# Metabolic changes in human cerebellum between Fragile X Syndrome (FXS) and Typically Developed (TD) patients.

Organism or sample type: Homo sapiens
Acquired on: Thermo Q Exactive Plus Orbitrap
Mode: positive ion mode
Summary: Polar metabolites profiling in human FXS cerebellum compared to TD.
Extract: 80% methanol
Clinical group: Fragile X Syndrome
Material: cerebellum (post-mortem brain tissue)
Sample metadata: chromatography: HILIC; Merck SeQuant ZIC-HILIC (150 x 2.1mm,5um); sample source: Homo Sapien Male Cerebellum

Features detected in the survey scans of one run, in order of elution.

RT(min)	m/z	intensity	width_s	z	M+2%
3.76	117.139	3.1e4	88	-	-
3.79	154.061	2.6e5	18	-	-
3.79	303.145	1.9e5	34	1	-
3.79	108.081	2.3e4	12	-	-
3.79	97.040	2.0e4	16	-	-
3.81	286.103	2.1e5	16	1	-
3.81	244.154	7.4e4	22	-	-
3.81	212.081	3.5e4	101	-	-
3.81	143.090	3.2e4	13	-	-
3.81	150.091	1.9e4	28	-	-
3.84	145.061	1.3e5	9	-	-
3.84	112.051	8.0e4	21	-	-
3.84	306.145	2.6e4	37	-	-
3.84	684.202	2.6e4	19	-	-
3.84	156.077	2.0e4	10	-	-
3.84	212.165	2.0e4	9	-	-
3.86	159.076	4.8e4	12	-	-
3.86	343.096	2.9e4	21	-	-
3.86	300.202	2.4e4	13	-	-
3.86	112.100	1.9e4	12	-	-
3.86	160.901	1.6e4	12	-	-
3.88	143.082	8.7e4	19	-	-
3.88	204.134	5.9e4	12	-	-
3.88	212.106	5.9e4	32	-	-
3.88	316.127	4.0e4	45	-	-
3.88	273.070	2.7e4	15	-	-
3.88	209.154	2.0e4	12	-	-
3.91	168.066	2.5e5	13	-	-
3.91	377.145	9.1e4	21	-	-
3.91	388.153	4.4e4	16	-	-
3.91	74.099	4.2e4	9	-	-
3.91	338.138	3.4e4	7	-	-
3.91	129.066	2.8e4	19	-	-
3.91	155.107	1.9e4	9	-	-
3.91	294.228	1.6e4	13	-	-
3.93	150.055	1.2e5	15	-	-
3.93	272.078	6.2e4	18	-	-
3.93	124.039	3.1e4	22	-	-
3.93	142.142	2.5e4	34	-	-
3.93	278.248	2.1e4	12	-	-
3.93	279.134	2.0e4	13	-	-
3.96	254.121	5.8e4	42	-	-
3.96	161.092	3.4e4	19	-	-
3.96	172.112	3.0e4	42	-	-
3.96	332.331	2.6e4	45	-	-
3.96	156.158	2.1e4	23	-	-
3.96	105.111	1.6e4	10	-	-
3.98	115.095	2.6e4	37	-	-
4.01	283.104	2.4e5	16	1	-
4.01	221.095	2.2e5	48	1	-
4.01	180.088	1.4e5	16	-	-
4.01	242.113	1.1e5	26	-	-
4.01	359.146	2.7e4	15	-	-
4.01	445.164	2.6e4	37	-	-
4.03	440.242	4.1e4	34	-	-
4.03	235.075	3.7e4	21	-	-
4.03	171.157	2.7e4	26	-	-
4.03	332.100	2.5e4	23	-	-
4.03	753.517	2.3e4	25	-	-
4.03	201.160	2.2e4	23	-	-
4.03	316.175	1.9e4	9	-	-
4.06	150.113	2.7e5	21	-	-
4.06	86.097	2.2e5	91	-	-
4.06	209.102	2.9e4	23	-	-
4.06	242.175	2.0e4	12	-	-
4.06	107.050	1.9e4	12	-	-
4.06	144.066	1.9e4	10	-	-
4.08	146.980	2.4e5	15	-	-
4.08	236.073	2.9e4	28	-	-
4.08	193.095	2.3e4	16	-	-
4.08	79.022	2.0e4	16	-	-
4.08	286.212	2.0e4	12	-	-
4.10	313.085	2.5e5	18	1	-
4.10	358.143	1.4e5	19	-	-
4.10	211.105	7.9e4	25	-	-
4.10	150.007	2.8e4	54	-	-
4.10	155.047	1.9e4	13	-	-
4.13	212.087	6.7e4	35	-	-
4.13	232.170	4.1e4	37	-	-
4.13	316.212	3.7e4	47	-	-
4.13	190.120	3.4e4	25	-	-
4.13	158.118	3.3e4	54	-	-
4.15	158.081	7.6e4	25	-	-
4.15	235.080	4.1e4	89	-	-
4.15	326.207	3.7e4	79	-	-
4.15	117.139	3.4e4	31	-	-
4.15	318.085	3.1e4	19	-	-
4.15	300.202	2.8e4	16	-	-
4.15	110.060	2.8e4	29	-	-
4.15	266.013	2.6e4	45	-	-
4.15	219.174	2.4e4	22	-	-
4.15	344.227	2.4e4	23	-	-
4.15	112.100	2.3e4	9	-	-
4.15	140.082	2.3e4	28	-	-
4.15	297.242	2.2e4	40	-	-
4.18	302.111	5.1e4	28	-	-
4.18	400.211	3.2e4	15	-	-
4.18	233.087	3.1e4	23	-	-
4.18	84.045	2.9e4	35	-	-
4.18	187.144	2.8e4	28	-	-
